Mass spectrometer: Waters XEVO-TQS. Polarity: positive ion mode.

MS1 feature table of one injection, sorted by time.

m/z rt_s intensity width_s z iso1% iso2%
515.146 462 1.4e6 35 - - -
180.215 462 8.6e5 28 - - -
138.857 462 5.1e5 19 - - -
119.009 465 9.6e5 38 - - -
432.698 465 7.9e5 51 - - -
493.190 465 6.2e5 63 - - -
366.763 465 4.2e5 22 - - -
394.802 468 1.9e6 16 - - -
492.934 468 1.1e6 38 - - -
366.827 468 8.8e5 19 - - -
596.887 468 5.6e5 28 - - -
230.599 468 5.5e5 22 - - -
161.777 468 5.3e5 28 - - -
178.614 471 7.5e5 19 - - -
198.589 471 4.9e5 22 - - -
421.816 475 1.7e6 19 - - -
198.973 475 1.6e6 16 - - -
191.290 475 7.3e5 54 - - -
514.826 478 1.3e6 22 - - -
360.810 478 7.2e5 25 - - -
336.932 478 6.0e5 28 - - -
262.736 478 3.1e5 28 - - -
119.137 481 7.5e5 25 - - -
515.082 484 9.0e5 92 - - -
199.293 484 8.0e5 32 - - -
285.079 484 7.3e5 13 - - -
448.509 484 6.4e5 28 - - -
119.842 484 6.0e5 28 - - -
167.282 484 5.7e5 44 - - -
122.082 484 4.3e5 28 - - -
395.122 487 2.0e6 16 - - -
269.266 487 1.4e6 25 - - -
166.834 487 1.2e6 9 - - -
166.770 487 1.2e6 25 - - -
119.201 487 8.1e5 22 - - -
466.049 487 6.6e5 16 - - -
140.393 487 3.5e5 22 - - -
269.010 490 1.9e6 51 - - -
279.381 490 1.3e6 9 - - -
514.634 490 1.2e6 111 - - -
218.563 490 9.5e5 19 - - -
432.506 490 6.0e5 41 - - -
396.210 490 4.7e5 22 - - -
508.808 490 3.4e5 19 - - -
430.265 494 8.5e5 38 - - -
180.023 494 7.5e5 25 - - -
423.032 494 7.2e5 35 - - -
350.824 494 6.7e5 28 - - -
465.857 497 1.1e6 54 - - -
199.357 497 1.1e6 38 - - -
395.826 497 8.6e5 19 - - -
433.210 497 6.5e5 35 - - -
491.141 497 6.2e5 25 - - -
507.912 497 5.2e5 22 - - -
448.893 497 5.0e5 44 - - -
429.753 497 4.6e5 32 - - -
448.829 500 8.9e5 51 - - -
515.274 500 7.8e5 51 - - -
139.113 500 6.3e5 22 - - -
423.288 500 4.7e5 25 - - -
514.954 503 1.2e6 13 - - -
199.933 503 9.8e5 44 - - -
492.870 503 8.3e5 35 - - -
422.584 503 7.7e5 38 - - -
422.712 503 6.9e5 25 - - -
351.080 503 3.9e5 25 - - -
430.137 503 3.9e5 16 - - -
466.241 506 1.2e6 44 - - -
432.570 509 1.5e6 22 - - -
148.844 509 1.1e6 22 - - -
166.834 513 2.0e6 19 - - -
466.561 513 1.1e6 25 - - -
161.841 513 5.5e5 25 - - -
358.633 513 5.4e5 35 - - -
198.845 513 5.0e5 51 - - -
288.151 513 3.3e5 28 - - -
232.007 513 2.7e5 25 - - -
119.009 516 8.1e5 22 - - -
596.503 516 7.3e5 28 - - -
149.996 516 6.5e5 16 - - -
358.890 519 1.3e6 38 - - -
120.290 519 9.1e5 101 - - -
119.650 519 7.3e5 35 - - -
319.008 519 6.6e5 32 - - -
60.043 519 6.5e5 25 - - -
501.255 519 6.3e5 25 - - -
422.648 519 5.4e5 32 - - -
430.393 519 4.5e5 35 - - -
514.506 522 1.2e6 41 - - -
394.674 522 1.1e6 22 - - -
493.318 522 6.8e5 73 - - -
161.969 522 5.4e5 28 - - -
179.767 522 5.4e5 35 - - -
231.239 525 1.8e6 35 - - -
167.026 525 1.7e6 13 - - -
230.599 525 1.5e6 38 - - -
515.018 525 1.2e6 44 - - -
466.433 525 1.1e6 16 - - -
191.098 525 1.0e6 28 - - -
465.985 525 9.4e5 70 - - -
119.201 525 8.6e5 19 - - -
181.303 525 8.0e5 28 - - -
492.678 525 6.1e5 32 - - -
432.762 528 1.2e6 60 - - -
120.162 528 1.2e6 19 - - -
596.887 528 8.0e5 16 - - -
158.127 528 7.3e5 25 - - -
350.952 528 7.0e5 54 - - -
60.171 528 5.8e5 54 - - -
58.890 528 5.7e5 32 - - -
531.084 528 5.4e5 25 - - -
514.442 528 5.1e5 28 - - -
396.018 528 4.2e5 25 - - -
395.314 531 2.1e6 25 - - -
118.497 531 1.5e6 38 - - -
422.456 531 1.4e6 41 - - -
514.569 531 1.3e6 35 - - -
148.588 531 1.1e6 47 - - -
149.356 531 9.6e5 38 - - -
284.694 531 8.4e5 19 - - -
395.762 531 8.1e5 41 - - -
157.679 531 6.0e5 41 - - -
119.522 531 4.5e5 28 - - -
429.881 535 7.2e5 25 - - -
422.968 535 6.8e5 44 - - -
219.075 535 5.8e5 51 - - -
278.613 535 4.1e5 35 - - -
466.049 538 9.5e5 35 - - -
493.062 538 9.0e5 89 - - -
279.317 538 8.7e5 44 - - -
190.842 538 7.7e5 22 - - -
359.274 538 6.9e5 35 - - -
465.729 538 6.2e5 32 - - -
179.190 538 5.6e5 25 - - -
493.190 538 5.2e5 35 - - -
180.791 538 4.8e5 25 - - -
514.890 541 1.2e6 22 - - -
200.125 541 7.2e5 25 - - -
138.985 541 4.3e5 25 - - -
394.738 544 1.5e6 111 - - -
429.753 544 7.9e5 41 - - -
186.937 544 5.2e5 19 - - -
448.765 544 4.7e5 28 - - -
395.186 547 1.7e6 82 - - -
422.520 547 1.1e6 38 - - -
162.033 547 7.6e5 9 - - -
430.073 547 6.9e5 28 - - -
493.510 547 5.8e5 38 - - -
432.442 550 9.7e5 35 - - -
433.146 550 9.5e5 25 - - -
465.857 550 9.2e5 19 - - -
530.828 550 5.6e5 19 - - -
432.506 550 4.2e5 25 - - -
395.058 554 2.9e6 13 - - -
422.008 554 2.7e6 28 - - -
421.944 554 1.5e6 35 - - -
493.126 554 1.0e6 28 - - -
394.610 554 6.5e5 54 - - -
190.714 554 5.8e5 35 - - -
596.631 554 5.8e5 25 - - -
395.954 554 5.5e5 28 - - -
200.317 554 5.1e5 16 - - -
492.870 557 1.1e6 25 - - -
432.698 557 8.5e5 63 - - -
158.063 557 8.4e5 41 - - -
199.869 557 8.3e5 28 - - -
190.778 557 7.4e5 19 - - -
430.329 557 6.8e5 25 - - -
350.695 557 6.2e5 19 - - -
198.909 557 5.1e5 32 - - -
199.165 557 4.6e5 32 - - -
157.743 557 4.4e5 25 - - -
158.255 557 4.0e5 41 - - -
120.162 560 1.1e6 28 - - -
60.043 560 1.0e6 22 - - -
157.807 560 7.7e5 47 - - -
268.498 560 7.0e5 60 - - -
358.761 560 5.8e5 57 - - -
448.701 560 5.2e5 25 - - -
60.107 560 4.8e5 25 - - -
466.369 563 1.8e6 19 - - -
148.972 563 1.4e6 16 - - -
359.082 563 1.1e6 38 - - -
465.664 563 1.0e6 25 - - -
423.224 563 9.9e5 47 - - -
359.274 563 9.3e5 19 - - -
119.714 563 9.1e5 47 - - -
492.998 563 7.2e5 114 - - -
231.303 566 1.8e6 35 - - -
394.994 566 1.5e6 38 - - -
514.954 566 1.4e6 51 - - -
395.634 566 1.4e6 13 - - -
200.189 566 7.2e5 19 - - -
433.210 566 7.0e5 54 - - -
396.210 566 6.9e5 25 - - -
396.146 566 6.4e5 35 - - -
359.658 566 6.3e5 19 - - -
423.032 566 5.3e5 32 - - -
408.245 566 4.3e5 22 - - -
268.626 569 1.3e6 95 - - -
422.904 569 7.0e5 25 - - -
515.146 569 5.8e5 35 - - -
230.919 573 1.9e6 32 - - -
514.569 573 1.4e6 19 - - -
180.727 573 8.3e5 95 - - -
431.930 573 6.7e5 16 - - -
178.870 573 5.4e5 22 - - -
230.983 576 2.0e6 54 - - -
422.264 576 1.9e6 32 - - -
466.305 576 1.3e6 25 - - -
457.087 576 1.3e6 38 - - -
59.979 576 9.6e5 19 - - -
278.997 576 8.8e5 70 - - -
232.135 576 5.5e5 28 - - -
230.791 579 2.1e6 35 - - -
429.945 579 8.5e5 63 - - -
448.957 579 6.3e5 95 - - -
192.059 579 5.1e5 25 - - -
492.934 579 4.3e5 35 - - -
395.506 582 1.4e6 35 - - -
230.663 582 1.3e6 32 - - -
231.431 582 1.1e6 25 - - -
118.817 582 6.8e5 47 - - -
119.778 585 1.5e6 28 - - -
466.177 585 1.3e6 44 - - -
279.125 585 1.0e6 25 - - -
268.562 585 8.2e5 41 - - -
199.805 585 7.8e5 28 - - -
358.953 585 7.6e5 63 - - -
118.881 585 7.2e5 54 - - -
268.754 588 1.6e6 13 - - -
422.328 588 1.6e6 16 - - -
430.009 588 6.6e5 22 - - -
278.741 588 6.5e5 32 - - -
501.063 588 6.3e5 25 - - -
158.127 592 5.8e5 32 - - -
285.015 592 4.5e5 22 - - -
190.842 595 1.2e6 32 - - -
278.677 595 1.1e6 35 - - -
140.265 595 1.0e6 47 - - -
181.239 595 5.7e5 19 - - -
148.844 598 1.4e6 35 - - -
514.762 598 1.2e6 38 - - -
193.979 598 6.4e5 38 - - -
118.945 598 6.3e5 19 - - -
60.235 601 9.7e5 16 - - -
358.825 601 9.4e5 35 - - -
395.890 601 6.5e5 22 - - -
596.887 601 5.2e5 44 - - -
432.506 601 4.0e5 25 - - -
59.722 601 3.6e5 35 - - -
421.816 604 2.3e6 16 - - -
395.570 604 8.3e5 79 - - -
359.018 604 6.9e5 76 - - -
597.079 604 5.2e5 38 - - -
432.634 607 1.5e6 19 - - -
119.650 607 1.3e6 47 - - -
269.202 607 1.3e6 73 - - -
190.906 607 8.5e5 92 - - -
59.914 607 8.0e5 41 - - -
192.059 607 6.5e5 25 - - -
119.073 607 5.6e5 25 - - -
119.970 611 3.2e6 13 - - -
394.866 611 2.1e6 35 - - -
190.970 611 9.9e5 66 - - -
493.254 611 9.4e5 54 - - -
60.299 611 7.7e5 35 - - -
433.338 611 6.4e5 19 - - -
432.890 614 1.2e6 85 - - -
358.890 614 9.2e5 47 - - -
466.433 614 7.6e5 70 - - -
158.191 614 7.1e5 22 - - -
395.954 614 6.5e5 25 - - -
500.999 614 4.9e5 38 - - -
466.113 617 9.4e5 35 - - -
514.506 617 8.9e5 47 - - -
396.210 617 7.4e5 19 - - -
422.776 617 7.0e5 41 - - -
423.288 617 5.8e5 22 - - -
350.695 617 4.3e5 22 - - -
191.034 620 1.7e6 16 - - -
465.921 620 1.3e6 19 - - -
191.098 620 1.1e6 47 - - -
191.290 620 9.3e5 66 - - -
181.111 620 8.4e5 60 - - -
59.850 620 7.7e5 63 - - -
395.698 620 7.1e5 35 - - -
178.806 620 5.8e5 28 - - -
439.035 620 5.6e5 28 - - -
162.097 620 4.9e5 47 - - -
430.137 620 4.0e5 35 - - -
191.226 623 8.4e5 60 - - -
358.761 623 8.3e5 66 - - -
96.089 623 8.1e5 28 - - -
190.778 623 7.5e5 22 - - -
149.932 623 5.0e5 41 - - -
515.082 626 1.2e6 19 - - -
466.497 626 1.0e6 19 - - -
515.338 626 8.8e5 41 - - -
515.274 626 7.0e5 54 - - -
60.107 626 5.8e5 38 - - -
149.996 626 4.5e5 25 - - -
167.282 630 1.6e6 19 - - -
149.292 630 1.0e6 76 - - -
423.224 630 8.9e5 28 - - -
465.664 630 6.8e5 28 - - -
118.945 630 6.7e5 38 - - -
506.248 630 6.5e5 19 - - -
167.795 630 4.2e5 25 - - -
508.232 630 4.2e5 32 - - -
149.100 633 2.2e6 13 - - -
466.049 633 1.6e6 22 - - -
167.218 633 1.4e6 19 - - -
139.881 633 1.2e6 25 - - -
231.431 633 9.7e5 44 - - -
350.824 633 7.1e5 22 - - -
263.248 633 6.5e5 22 - - -
178.870 633 6.2e5 16 - - -
370.412 633 3.3e5 35 - - -
269.266 636 1.2e6 35 - - -
120.034 636 1.1e6 57 - - -
433.146 636 9.1e5 85 - - -
493.318 636 7.4e5 57 - - -
423.160 636 6.4e5 54 - - -
448.893 636 5.5e5 41 - - -
120.098 639 1.7e6 19 - - -
448.957 639 1.2e6 22 - - -
279.253 639 1.1e6 76 - - -
359.210 639 8.2e5 41 - - -
435.194 639 7.7e5 16 - - -
350.952 639 5.0e5 28 - - -
430.073 639 4.1e5 28 - - -
149.036 642 1.8e6 22 - - -
596.759 642 1.6e6 16 - - -
432.506 642 1.1e6 44 - - -
421.624 642 7.8e5 133 - - -
231.047 645 2.7e6 13 - - -
422.072 645 1.8e6 22 - - -
191.162 645 1.5e6 66 - - -
179.062 645 1.0e6 35 - - -
386.288 645 8.2e5 51 - - -
498.631 645 6.5e5 32 - - -
119.073 645 6.4e5 22 - - -
166.578 645 4.8e5 47 - - -
148.844 649 1.7e6 19 - - -
119.906 649 1.6e6 13 - - -
514.890 649 1.3e6 19 - - -
423.032 649 1.3e6 32 - - -
149.356 649 9.9e5 35 - - -
190.650 649 7.5e5 44 - - -
119.137 649 6.9e5 28 - - -
596.951 649 4.9e5 22 - - -
120.354 649 4.3e5 35 - - -
119.522 649 4.1e5 19 - - -
596.887 649 3.8e5 35 - - -
514.698 652 1.5e6 28 - - -
492.998 652 8.5e5 104 - - -
268.882 655 2.0e6 16 - - -
278.741 655 1.1e6 32 - - -
278.869 655 9.0e5 38 - - -
359.018 655 8.5e5 32 - - -
139.625 655 8.5e5 28 - - -
465.857 655 8.1e5 114 - - -
191.354 655 7.1e5 16 - - -
279.381 655 4.2e5 19 - - -
493.254 658 8.4e5 19 - - -
149.868 658 8.4e5 32 - - -
140.265 658 6.9e5 51 - - -
515.210 658 6.9e5 22 - - -
161.905 658 5.4e5 25 - - -
253.005 658 4.8e5 25 - - -
422.392 661 1.5e6 25 - - -
396.082 661 1.1e6 51 - - -
514.506 661 7.8e5 22 - - -
422.776 661 6.5e5 32 - - -
268.498 661 5.4e5 47 - - -
564.114 661 3.5e5 16 - - -
395.250 664 1.7e6 16 - - -
279.125 664 1.2e6 35 - - -
358.825 664 1.0e6 13 - - -
465.793 664 9.4e5 32 - - -
190.714 664 6.7e5 47 - - -
396.210 664 6.5e5 32 - - -
423.096 664 6.3e5 47 - - -
119.009 664 6.2e5 66 - - -
530.636 664 5.7e5 25 - - -
466.753 664 4.8e5 16 - - -
596.823 664 4.7e5 47 - - -
437.115 668 1.1e6 32 - - -
59.786 668 1.0e6 63 - - -
351.080 668 6.2e5 47 - - -
181.175 668 6.1e5 32 - - -
118.881 668 5.7e5 32 - - -
191.931 668 4.9e5 22 - - -
467.137 668 4.8e5 28 - - -
300.827 668 4.5e5 32 - - -
166.834 671 1.3e6 28 - - -
60.043 671 1.1e6 16 - - -
148.588 671 9.4e5 41 - - -
278.677 671 6.5e5 28 - - -
